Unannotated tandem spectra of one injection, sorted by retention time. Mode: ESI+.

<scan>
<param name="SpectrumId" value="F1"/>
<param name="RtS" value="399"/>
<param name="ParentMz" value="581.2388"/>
<x>135.0803 136.0815 209.1169 221.1146 309.2070 310.2085 311.2081 437.2307 450.2426 489.2279 491.2547 501.2265 502.2393 503.2089 505.2086 519.2348 520.2440 538.2422 545.2214 563.2218 564.2289 581.2394</x>
<int>10.4 7.0 5.6 5.2 12.0 10.7 8.2 5.1 5.3 5.0 6.8 19.1 4.8 16.4 5.2 11.4 9.0 5.1 5.0 10.6 7.1 100.0</int>
</scan>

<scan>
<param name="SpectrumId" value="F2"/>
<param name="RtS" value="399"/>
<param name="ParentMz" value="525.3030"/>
<x>111.0459 121.0633 129.0585 187.0973 227.0878 227.1343 245.1403 257.1220 265.1816 267.1183 281.1677 299.2234 327.1990 509.4014 511.3001 522.3108 523.3145 525.3034</x>
<int>5.9 3.9 6.8 5.4 18.4 3.5 6.8 3.4 3.5 10.3 3.7 4.4 7.1 10.9 4.1 8.2 4.0 100.0</int>
</scan>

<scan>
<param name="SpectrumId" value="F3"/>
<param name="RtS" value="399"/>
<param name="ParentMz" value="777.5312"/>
<x>135.0809 157.1190 265.1807 267.1814 555.3293 556.3293 773.5754 774.5750 777.5326</x>
<int>5.1 4.6 10.5 2.9 3.1 3.4 8.5 6.5 100.0</int>
</scan>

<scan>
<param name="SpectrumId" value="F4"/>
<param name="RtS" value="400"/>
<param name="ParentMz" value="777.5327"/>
<x>135.0815 173.0981 309.2003 555.3182 773.5809 774.5792 777.5321</x>
<int>2.4 2.4 2.5 4.0 2.8 5.7 100.0</int>
</scan>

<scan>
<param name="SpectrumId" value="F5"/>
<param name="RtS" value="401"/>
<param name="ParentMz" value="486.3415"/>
<x>121.0667 133.0833 135.0811 165.0893 209.1196 227.1244 233.1875 265.1771 271.1517 272.1584 373.1832 383.2747 384.2802 407.2736 486.3426</x>
<int>6.7 11.9 17.3 15.5 11.1 6.8 12.6 28.5 44.7 10.0 6.2 34.4 7.1 5.2 100.0</int>
</scan>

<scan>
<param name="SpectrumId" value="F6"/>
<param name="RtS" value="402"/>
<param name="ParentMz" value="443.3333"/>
<x>107.0489 119.0837 135.0806 136.0842 147.0793 149.0952 161.0928 173.0949 175.1116 191.1068 203.1076 205.1207 209.1171 210.1195 221.1162 222.1198 223.1312 238.1042 263.1649 265.1813 277.1785 443.3330</x>
<int>6.5 2.9 58.4 7.8 2.5 10.4 2.4 7.0 9.2 2.9 4.4 2.4 100.0 9.1 16.9 4.5 10.6 2.9 6.4 5.9 6.2 19.8</int>
</scan>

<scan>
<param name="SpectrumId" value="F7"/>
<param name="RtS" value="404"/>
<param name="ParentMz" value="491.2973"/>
<x>107.0452 135.0803 155.0648 169.0495 203.1106 209.1163 210.1196 221.1159 241.1019 243.1213 258.1961 260.0810 265.1802 267.1557 379.1776 488.3611 489.2498 489.3725 491.2972</x>
<int>2.6 14.1 2.2 2.6 3.8 15.1 3.8 4.4 2.2 4.5 2.5 2.5 6.8 3.4 2.7 4.6 2.5 4.7 100.0</int>
</scan>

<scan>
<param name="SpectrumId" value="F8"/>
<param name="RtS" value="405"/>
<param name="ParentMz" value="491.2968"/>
<x>133.0999 135.0805 136.0844 169.0509 185.0844 187.1100 209.1155 213.0746 243.1216 263.1651 265.1811 379.1684 415.2492 488.3646 489.2815 489.3539 491.2973</x>
<int>2.5 11.3 3.8 2.2 2.2 3.3 13.9 3.0 2.6 2.6 5.8 2.7 3.0 4.8 2.8 2.2 100.0</int>
</scan>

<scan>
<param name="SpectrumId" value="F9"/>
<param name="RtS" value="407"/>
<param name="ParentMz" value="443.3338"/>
<x>107.0499 121.0643 135.0806 136.0839 149.0976 165.0904 209.1185 210.1193 221.1164 223.1358 227.1300 443.3344</x>
<int>6.4 7.3 40.9 6.2 8.5 4.3 46.0 7.7 18.8 5.1 24.7 100.0</int>
</scan>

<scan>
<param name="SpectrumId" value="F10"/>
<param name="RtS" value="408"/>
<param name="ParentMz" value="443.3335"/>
<x>107.0518 135.0796 165.0936 175.1098 209.1173 221.1203 223.1315 227.1296 263.1703 265.1821 424.3481 443.3344</x>
<int>9.1 26.4 7.4 5.1 47.1 14.6 8.4 11.3 7.4 6.3 8.4 100.0</int>
</scan>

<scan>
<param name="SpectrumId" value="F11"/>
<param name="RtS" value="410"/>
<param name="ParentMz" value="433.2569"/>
<x>135.0780 209.1161 321.1349 433.2547</x>
<int>5.6 11.4 7.5 100.0</int>
</scan>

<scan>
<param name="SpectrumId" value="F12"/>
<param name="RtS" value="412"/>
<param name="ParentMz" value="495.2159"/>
<x>135.0423 135.0806 239.1036 241.1209 268.1893 269.1212 275.1986 369.2220 491.3003 492.2996 493.3008 495.2146</x>
<int>4.3 7.3 5.3 5.7 5.6 3.5 3.8 4.4 8.9 100.0 35.1 15.0</int>
</scan>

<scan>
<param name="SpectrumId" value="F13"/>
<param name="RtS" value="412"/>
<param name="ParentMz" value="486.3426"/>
<x>107.0507 121.0646 133.0860 135.0803 147.0775 165.0913 169.0439 173.0946 175.0932 209.1161 219.1168 233.1882 234.1889 265.1793 266.1848 277.2150 321.2423 357.1910 466.3885 469.3164 470.3173 486.3427</x>
<int>5.1 5.1 4.4 29.5 7.5 5.5 3.5 6.5 4.9 8.4 4.1 11.8 4.4 56.3 3.7 7.3 4.0 20.4 3.3 4.1 3.3 100.0</int>
</scan>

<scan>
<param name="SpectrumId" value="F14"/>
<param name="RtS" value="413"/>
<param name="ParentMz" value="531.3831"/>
<x>121.0641 135.0807 147.0799 165.0897 173.0981 209.1197 235.1315 265.1801 266.1831 309.2033 528.3047 529.2270 531.3832</x>
<int>8.1 35.2 6.2 11.6 6.8 5.4 5.1 50.4 10.1 4.7 4.7 5.0 100.0</int>
</scan>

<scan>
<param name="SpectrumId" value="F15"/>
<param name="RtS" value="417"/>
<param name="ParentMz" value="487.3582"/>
<x>107.0489 131.1046 135.0807 136.0849 161.1013 209.1175 233.1874 234.1944 265.1790 355.1935 471.2151 487.3587</x>
<int>4.4 4.8 19.9 6.1 3.3 10.6 3.5 4.8 33.9 3.3 3.2 100.0</int>
</scan>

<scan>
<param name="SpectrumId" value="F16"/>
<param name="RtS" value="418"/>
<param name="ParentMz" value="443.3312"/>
<x>107.0486 121.0669 135.0794 136.0847 175.1120 209.1193 210.1228 221.1213 223.1318 233.1922 241.1199 277.2144 313.1632 314.1674 383.2719 425.2863 441.2349 443.3333</x>
<int>4.1 3.1 15.1 5.9 3.0 18.0 4.0 3.5 4.8 3.0 5.5 4.7 11.5 8.0 3.1 6.2 3.1 100.0</int>
</scan>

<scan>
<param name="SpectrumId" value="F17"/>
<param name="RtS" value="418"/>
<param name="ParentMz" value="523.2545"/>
<x>255.1023 327.2013 389.1349 509.4009 523.2532</x>
<int>4.5 6.6 4.0 5.4 100.0</int>
</scan>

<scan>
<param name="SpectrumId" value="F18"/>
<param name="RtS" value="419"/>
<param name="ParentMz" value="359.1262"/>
<x>116.0529 117.0558 148.0203 150.0915 156.1346 210.0936 243.0715 272.1096 357.2833 359.1263</x>
<int>40.0 3.6 1.9 1.3 1.4 3.2 7.0 6.7 1.7 100.0</int>
</scan>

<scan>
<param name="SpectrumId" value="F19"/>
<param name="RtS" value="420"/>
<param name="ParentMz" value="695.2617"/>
<x>116.0530 117.0535 210.0936 243.0718 272.1093 359.1268 360.1281 361.1228</x>
<int>19.6 2.1 2.3 4.5 2.3 100.0 14.9 10.6</int>
</scan>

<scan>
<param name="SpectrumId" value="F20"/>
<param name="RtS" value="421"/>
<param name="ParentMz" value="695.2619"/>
<x>116.0533 172.1152 210.0919 243.0717 359.1265 360.1281 361.1219 362.1266</x>
<int>17.8 5.4 2.0 2.6 100.0 17.0 12.7 2.7</int>
</scan>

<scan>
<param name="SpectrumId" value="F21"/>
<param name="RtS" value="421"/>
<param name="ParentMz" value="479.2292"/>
<x>121.0292 143.0883 149.0223 177.1123 217.0878 231.1018 261.9099 283.1759 286.1192 465.3816 477.3258 479.2277</x>
<int>3.2 3.6 8.9 1.9 2.6 1.8 2.8 4.3 2.3 5.1 2.4 100.0</int>
</scan>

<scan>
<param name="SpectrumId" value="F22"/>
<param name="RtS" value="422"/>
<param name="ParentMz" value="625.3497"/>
<x>98.9844 107.0505 131.1066 133.0662 135.0805 136.0828 155.0452 161.0974 173.0966 191.1054 192.1104 211.1074 265.1798 266.1828 361.1748 401.2038 445.3678 540.0022 570.2850 622.0269 623.0314 625.3454</x>
<int>54.6 7.4 8.2 9.2 97.6 11.1 33.7 7.8 21.3 32.0 7.8 37.7 100.0 18.9 10.0 11.3 14.3 7.8 8.4 49.4 10.8 19.1</int>
</scan>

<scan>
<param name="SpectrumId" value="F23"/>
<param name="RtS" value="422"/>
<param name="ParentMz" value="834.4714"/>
<x>140.1076 168.1003 297.1813 298.1845 299.1886 506.2737 538.2968 684.4146 802.4441 803.4520 834.4711</x>
<int>3.6 4.5 100.0 17.0 2.0 4.6 3.2 2.2 9.1 4.3 47.7</int>
</scan>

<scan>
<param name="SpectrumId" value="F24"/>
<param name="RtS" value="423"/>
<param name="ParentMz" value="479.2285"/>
<x>133.0865 135.0800 149.0228 213.1247 217.0789 271.0973 279.1501 286.1230 313.1171 418.1950 465.3800 477.2762 477.3249 479.2296</x>
<int>5.6 4.1 4.2 7.3 5.5 6.4 5.5 13.9 9.9 6.7 4.9 4.7 6.3 100.0</int>
</scan>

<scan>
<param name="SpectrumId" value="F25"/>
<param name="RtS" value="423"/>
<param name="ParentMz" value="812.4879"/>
<x>135.0794 153.0748 168.1013 169.1076 170.1054 227.0821 229.0935 234.1470 266.1742 267.1777 297.1815 366.2387 367.2328 420.2238 441.2563 442.2566 473.2835 473.3313 623.3868 683.4108 684.4083 685.4139</x>
<int>5.2 4.8 100.0 6.6 4.4 4.8 4.6 6.7 11.6 4.3 4.4 7.0 4.0 4.2 4.3 5.3 5.7 4.3 8.0 51.7 24.0 6.8</int>
</scan>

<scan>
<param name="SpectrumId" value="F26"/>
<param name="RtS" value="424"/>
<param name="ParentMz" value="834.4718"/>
<x>140.1085 168.1016 297.1816 298.1838 299.1857 506.2704 802.4472 803.4438 834.4717</x>
<int>3.0 2.9 100.0 17.7 2.4 2.3 6.3 4.5 35.4</int>
</scan>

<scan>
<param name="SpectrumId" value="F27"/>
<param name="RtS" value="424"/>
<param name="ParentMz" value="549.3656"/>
<x>135.0789 173.0960 179.0914 265.1780 284.1627 309.1988 380.2188 394.2350 395.2450 476.2747 477.2798 549.3661</x>
<int>6.2 5.9 5.3 15.6 6.8 6.2 6.9 10.1 10.5 11.3 12.1 100.0</int>
</scan>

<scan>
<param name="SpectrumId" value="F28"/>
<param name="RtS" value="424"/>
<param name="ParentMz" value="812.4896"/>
<x>135.0792 168.1014 168.1323 169.1038 209.1163 227.0808 234.1468 255.1352 265.1791 266.1729 284.1828 285.1804 366.2262 441.2538 473.2826 516.3162 538.2983 623.3900 624.3896 683.4086 684.4089 685.4162</x>
<int>12.9 100.0 8.2 13.2 5.1 4.1 3.8 4.1 6.5 17.1 8.3 3.7 12.8 4.9 6.8 4.1 3.9 10.4 5.7 58.9 24.9 15.7</int>
</scan>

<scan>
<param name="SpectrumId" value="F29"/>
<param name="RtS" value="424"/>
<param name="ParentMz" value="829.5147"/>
<x>140.1072 168.1015 169.1030 234.1504 254.1261 266.1767 297.1814 297.2242 334.2000 366.2291 441.2609 473.2818 474.2840 506.2696 591.3609 592.3528 623.3854 683.4081 684.4092 685.4154 802.4514 812.4908</x>
<int>4.4 87.9 7.7 4.0 5.4 7.3 100.0 5.1 4.0 7.3 7.1 4.7 4.8 6.3 4.6 3.9 8.8 39.8 17.5 4.8 12.4 8.1</int>
</scan>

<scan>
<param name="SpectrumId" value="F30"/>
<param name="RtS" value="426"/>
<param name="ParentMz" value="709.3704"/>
<x>128.0521 135.0046 135.0795 136.0827 137.0855 173.0932 309.2024 371.1209 373.1350 419.2166 421.2268 707.4262 707.4904 709.3708</x>
<int>1.5 1.4 8.9 3.3 1.5 1.5 2.3 1.8 1.4 2.7 1.4 1.7 18.4 100.0</int>
</scan>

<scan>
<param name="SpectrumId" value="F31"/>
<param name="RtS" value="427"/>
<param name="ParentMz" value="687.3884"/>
<x>107.0497 135.0805 136.0845 173.0956 191.1037 209.1154 253.1413 267.1392 309.2044 325.1784 327.1979 419.2212 420.2249 457.2351 458.2425 593.3469 594.3475</x>
<int>5.3 100.0 8.0 9.7 2.7 2.2 4.1 3.3 7.4 3.3 2.8 35.0 14.8 4.2 2.3 14.4 7.3</int>
</scan>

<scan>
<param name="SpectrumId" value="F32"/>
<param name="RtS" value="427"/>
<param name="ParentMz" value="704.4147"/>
<x>107.0490 135.0806 136.0837 173.0963 183.0840 191.1092 191.1419 253.1451 267.1364 268.1399 286.1492 309.2036 325.1811 419.2211 420.2248 457.2346 593.3475 594.3487 595.3522 687.3914 688.3877 702.5300</x>
<int>8.4 100.0 9.9 7.8 2.2 4.0 2.4 2.8 3.0 2.6 2.1 7.0 5.7 26.3 4.6 2.3 13.9 8.0 2.6 3.3 2.9 7.2</int>
</scan>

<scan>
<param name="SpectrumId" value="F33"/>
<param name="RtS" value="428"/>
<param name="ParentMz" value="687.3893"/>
<x>107.0488 133.0658 135.0808 136.0835 173.0963 175.1112 191.1067 235.1341 241.1209 253.1459 267.1392 309.2049 325.1812 326.1792 419.2214 420.2247 421.2281 457.2361 593.3459 594.3506 595.3481</x>
<int>7.9 2.2 100.0 13.9 6.5 2.6 2.2 2.1 4.4 2.4 2.8 5.4 4.7 2.2 40.3 11.9 3.5 3.1 23.1 11.2 2.4</int>
</scan>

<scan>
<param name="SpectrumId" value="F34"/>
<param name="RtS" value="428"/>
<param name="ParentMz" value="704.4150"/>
<x>107.0496 133.0656 135.0806 136.0828 137.0901 173.0950 209.1121 241.1175 253.1426 309.2081 325.1801 419.2222 420.2221 425.2188 593.3433 594.3533 595.3564 596.3523 687.3897 688.3947 702.5391 704.4182</x>
<int>8.0 3.9 100.0 19.6 3.4 7.9 5.7 6.3 9.2 11.3 10.3 39.1 12.4 3.2 23.6 10.1 5.9 4.7 8.7 4.9 3.9 4.5</int>
</scan>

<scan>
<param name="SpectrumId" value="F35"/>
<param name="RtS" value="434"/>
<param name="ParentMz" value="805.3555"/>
<x>135.0786 173.0935 220.0965 224.1660 238.1020 333.1730 368.0670 488.2600 595.2142 676.2567 690.2700 691.2687 692.2676 693.2706 784.3782 802.4399 803.3555 805.3536</x>
<int>5.6 5.1 5.6 4.7 5.3 4.7 4.9 5.9 4.7 6.0 24.7 11.4 26.8 19.4 6.7 4.9 84.9 100.0</int>
</scan>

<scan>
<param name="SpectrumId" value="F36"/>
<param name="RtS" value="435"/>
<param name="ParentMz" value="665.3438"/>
<x>107.0483 121.1070 135.0803 136.0825 173.0970 289.1871 309.2070 355.2696 359.1206 401.2184 420.2249 662.2828 663.4720 665.3430</x>
<int>6.5 3.7 23.5 4.5 8.8 3.3 4.1 5.2 3.7 3.5 3.7 4.1 7.2 100.0</int>
</scan>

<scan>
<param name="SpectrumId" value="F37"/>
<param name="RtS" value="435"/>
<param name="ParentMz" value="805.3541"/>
<x>220.0968 325.1751 366.0696 368.0636 493.1684 504.2564 676.2576 690.2678 691.2741 691.3518 692.2709 693.2743 803.3587 803.4951 805.3528</x>
<int>15.7 5.9 9.2 4.0 3.9 7.7 8.1 31.2 15.4 4.3 30.8 6.9 92.1 9.1 100.0</int>
</scan>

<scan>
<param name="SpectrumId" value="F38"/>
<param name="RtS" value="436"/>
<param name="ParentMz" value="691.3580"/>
<x>135.0833 173.0976 311.1783 355.2775 356.2805 420.2204 655.3818 656.3940 689.4020 691.3561</x>
<int>20.3 5.1 4.8 7.6 4.7 8.5 7.2 6.9 7.3 100.0</int>
</scan>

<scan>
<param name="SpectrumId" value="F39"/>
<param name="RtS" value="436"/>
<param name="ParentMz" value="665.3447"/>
<x>135.0790 136.0850 137.0872 173.0976 209.1238 309.2048 551.3231 662.3125 662.3943 663.3411 663.4556 665.3457</x>
<int>20.6 8.8 6.1 6.6 3.3 4.0 6.0 5.6 4.1 3.5 8.9 100.0</int>
</scan>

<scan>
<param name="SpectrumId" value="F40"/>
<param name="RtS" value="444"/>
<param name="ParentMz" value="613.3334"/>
<x>135.0816 151.0721 173.0990 267.1084 325.1395 379.1697 419.2147 491.2972 492.3005 611.2941 613.3360</x>
<int>7.6 7.9 6.2 7.1 7.3 5.2 6.3 100.0 15.2 6.1 58.3</int>
</scan>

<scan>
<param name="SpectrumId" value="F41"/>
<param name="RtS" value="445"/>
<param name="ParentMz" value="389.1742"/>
<x>121.0617 133.0640 133.0886 142.0776 147.0420 149.0593 150.0607 165.0568 178.0789 221.1727 241.1230 253.1217 255.1076 267.1027 268.1067 285.1096 341.1681 372.2928 389.1767</x>
<int>12.1 16.0 6.8 5.7 6.6 100.0 6.4 12.3 5.4 7.4 60.1 9.1 7.6 10.0 7.4 5.4 6.3 14.2 30.5</int>
</scan>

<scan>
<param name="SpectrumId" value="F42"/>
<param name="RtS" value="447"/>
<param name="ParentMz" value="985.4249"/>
<x>135.0797 136.0796 209.1166 210.1211 227.0809 229.0783 230.0845 325.1757 326.1868 493.2602 494.2603 511.2209 512.2245 513.2159 796.3563 797.3670 949.4398 950.4601 966.4674 981.4790 982.4807 985.4261</x>
<int>25.1 9.6 39.6 8.3 15.3 19.6 8.6 8.0 8.7 21.9 26.7 6.3 8.6 5.7 5.9 6.3 10.5 7.4 7.9 8.4 11.6 100.0</int>
</scan>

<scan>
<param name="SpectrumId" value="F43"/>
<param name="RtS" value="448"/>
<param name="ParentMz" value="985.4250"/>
<x>135.0798 174.0967 209.1171 210.1210 227.0821 228.0873 229.0762 493.2571 494.2638 513.2255 619.3482 622.0322 777.4014 778.3987 779.4263 796.3585 798.3841 949.4387 980.4487 981.4594 982.4575 985.4240</x>
<int>19.6 5.7 24.0 5.4 12.4 19.2 34.2 24.5 20.9 16.1 6.1 7.5 8.2 7.7 6.1 8.8 5.8 9.4 6.0 8.5 7.8 100.0</int>
</scan>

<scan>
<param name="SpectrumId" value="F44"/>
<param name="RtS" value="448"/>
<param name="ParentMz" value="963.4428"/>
<x>135.0802 136.0835 191.1039 209.1163 210.1235 227.0832 228.0857 229.0793 325.1797 326.1826 493.2567 494.2579 511.2191 512.2283 513.2245 601.2831 609.3171 777.3967 778.3989 795.3668 796.3661 797.3675</x>
<int>71.4 7.8 6.3 44.1 4.3 100.0 19.8 16.9 25.0 8.0 54.0 17.8 8.2 5.1 7.1 4.4 4.9 11.6 11.6 6.8 9.0 6.7</int>
</scan>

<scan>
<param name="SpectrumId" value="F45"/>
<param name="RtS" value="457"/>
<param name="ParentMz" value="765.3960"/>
<x>269.1192 374.2994 481.2473 693.3399 693.4710 709.3603 763.3267 763.5031 765.3998</x>
<int>5.7 3.5 3.3 3.9 4.0 3.7 2.9 2.6 100.0</int>
</scan>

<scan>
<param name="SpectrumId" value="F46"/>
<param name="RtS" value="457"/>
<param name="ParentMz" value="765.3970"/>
<x>135.0797 191.1079 192.1070 236.1499 241.1265 374.3055 424.2194 476.2476 477.2459 534.2325 547.2522 693.3374 694.3489 708.3605 709.3644 765.3967</x>
<int>3.2 3.7 2.9 1.8 1.9 2.5 1.9 2.2 2.1 3.1 2.6 3.6 6.5 4.7 2.4 100.0</int>
</scan>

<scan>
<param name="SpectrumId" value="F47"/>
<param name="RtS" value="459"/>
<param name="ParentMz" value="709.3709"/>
<x>135.0807 197.1340 277.2113 359.1244 709.3705</x>
<int>8.3 6.7 7.1 8.6 100.0</int>
</scan>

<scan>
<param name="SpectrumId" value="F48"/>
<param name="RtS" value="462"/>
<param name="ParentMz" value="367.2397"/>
<x>116.0518 147.1078 156.1367 157.0661 172.1153 201.0960 315.1972 347.2226 349.2284 367.2394</x>
<int>1.8 1.2 4.6 1.1 2.0 0.9 1.0 1.0 1.3 100.0</int>
</scan>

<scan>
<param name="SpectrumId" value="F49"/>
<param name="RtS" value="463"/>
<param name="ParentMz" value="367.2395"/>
<x>116.0529 133.0997 172.1153 201.0887 347.2271 348.2213 367.2395</x>
<int>2.7 1.7 6.9 2.2 2.7 2.8 100.0</int>
</scan>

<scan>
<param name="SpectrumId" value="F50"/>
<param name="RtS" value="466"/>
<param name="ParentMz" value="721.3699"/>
<x>133.0649 135.0815 325.1801 649.3025 707.4855 719.3508 721.3704</x>
<int>4.7 7.6 4.4 5.1 8.9 4.6 100.0</int>
</scan>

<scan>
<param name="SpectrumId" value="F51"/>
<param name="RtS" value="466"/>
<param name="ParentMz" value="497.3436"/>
<x>133.0848 135.0728 177.1102 283.1746 371.2432 479.3931 495.2432 495.5666 497.3420</x>
<int>9.6 5.3 7.9 22.9 5.8 5.0 6.5 8.6 100.0</int>
</scan>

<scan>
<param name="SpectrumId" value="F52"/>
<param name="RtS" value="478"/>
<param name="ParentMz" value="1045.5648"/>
<x>107.0489 135.0803 173.0953 209.1164 210.1189 309.2062 310.2101 325.1790 326.1845 327.1962 457.2382 493.2570 494.2607 497.3406 537.2836 593.3473 594.3498 609.3242 777.3906 778.4104 878.4724 1045.5657</x>
<int>4.9 43.1 14.4 100.0 7.7 20.9 4.3 32.5 9.2 7.4 5.8 34.1 6.0 4.9 4.6 9.5 9.4 4.9 11.0 6.9 4.7 8.6</int>
</scan>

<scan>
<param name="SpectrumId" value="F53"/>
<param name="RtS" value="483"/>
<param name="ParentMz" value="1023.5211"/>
<x>135.0793 136.0838 173.0936 191.1022 209.1158 210.1233 265.1775 325.1824 326.1849 493.2574 494.2539 495.2693 520.2493 549.3183 550.3239 609.3181 777.3920 778.3967 779.4000 833.4723 1019.5724 1023.5215</x>
<int>9.8 4.1 6.2 3.6 16.6 5.3 19.9 4.6 5.9 11.8 11.4 4.4 4.2 4.4 4.3 4.4 4.2 7.7 4.9 4.3 5.2 100.0</int>
</scan>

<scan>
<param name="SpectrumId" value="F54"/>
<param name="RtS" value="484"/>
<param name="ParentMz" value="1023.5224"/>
<x>135.0805 173.0937 209.1176 210.1216 265.1784 266.1828 325.1779 326.1854 327.1958 493.2581 494.2579 549.3243 550.3171 551.3170 611.3303 777.3995 778.3927 779.4009 1001.5463 1019.5639 1020.5867 1023.5223</x>
<int>13.6 3.5 16.2 3.9 14.0 3.2 5.7 3.3 3.0 3.4 6.9 4.8 2.9 2.6 3.8 3.9 3.7 2.9 3.1 3.2 3.6 100.0</int>
</scan>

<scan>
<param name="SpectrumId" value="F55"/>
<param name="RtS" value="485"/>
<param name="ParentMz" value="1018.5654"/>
<x>135.0802 173.0959 191.1048 209.1170 210.1192 265.1789 266.1825 325.1793 326.1791 493.2572 494.2614 495.2745 549.3188 550.3228 609.3232 777.3978 778.3998 833.4609 834.4615 1001.5489 1002.5388 1018.5615</x>
<int>84.0 19.7 14.1 100.0 15.7 89.5 11.8 49.0 12.6 49.8 19.3 10.4 16.9 9.6 9.5 24.7 11.7 12.2 13.2 7.9 8.1 14.2</int>
</scan>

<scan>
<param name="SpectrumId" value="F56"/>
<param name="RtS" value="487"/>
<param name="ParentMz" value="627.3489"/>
<x>333.2013 334.2108 451.2163 451.2740 452.2570 466.2379 494.2605 495.2711 503.2383 504.2456 524.2225 526.2558 537.2500 538.2537 539.2628 547.2297 549.2446 565.2404 624.2575 625.2635 625.4089 627.3497</x>
<int>8.8 10.3 10.2 8.4 6.0 9.9 8.1 5.8 8.8 5.5 10.6 6.4 7.2 8.0 6.6 7.7 7.4 18.5 5.5 100.0 31.8 51.6</int>
</scan>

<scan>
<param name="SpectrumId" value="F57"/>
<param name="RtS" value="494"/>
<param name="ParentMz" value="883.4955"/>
<x>135.0833 309.1944 325.1792 497.3473 863.5234 883.4959</x>
<int>3.2 2.2 2.3 2.5 2.5 100.0</int>
</scan>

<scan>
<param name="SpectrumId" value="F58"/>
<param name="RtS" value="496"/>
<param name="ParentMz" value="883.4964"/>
<x>135.0800 173.0935 183.0974 285.1984 325.1811 326.1783 594.3504 595.3568 694.3403 862.5176 863.5148 883.4962</x>
<int>2.2 0.5 0.5 0.5 0.9 0.7 0.9 0.6 0.9 1.2 0.9 100.0</int>
</scan>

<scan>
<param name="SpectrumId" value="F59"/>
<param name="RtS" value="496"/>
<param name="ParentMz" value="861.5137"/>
<x>101.0577 135.0800 136.0847 173.0962 174.0973 175.1118 175.1332 191.1059 235.1375 253.1426 309.2054 310.2102 325.1793 326.1837 327.1938 419.2211 457.2376 458.2384 593.3460 594.3495 595.3530 861.5175</x>
<int>7.5 83.7 10.6 60.3 8.9 9.3 7.0 13.8 7.3 10.0 54.6 7.6 54.6 16.6 8.5 13.1 23.3 11.4 100.0 38.0 11.0 40.5</int>
</scan>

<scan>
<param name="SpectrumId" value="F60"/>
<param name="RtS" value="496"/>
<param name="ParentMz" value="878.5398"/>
<x>135.0797 173.0953 191.1044 235.1288 253.1401 309.2056 310.2087 325.1800 326.1809 327.1902 419.2204 457.2377 458.2388 537.2859 593.3448 594.3486 595.3530 861.5092 862.5207 863.5162 875.4131 878.5347</x>
<int>72.4 35.5 22.0 15.4 28.0 43.3 22.8 93.2 35.6 21.5 13.6 54.9 12.9 14.1 62.9 32.4 14.2 100.0 63.4 25.4 17.6 19.5</int>
</scan>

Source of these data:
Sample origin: Cyanobacteria
Instrument: maXis
Data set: Cyanobacteria Plate 32 33 34
Accession: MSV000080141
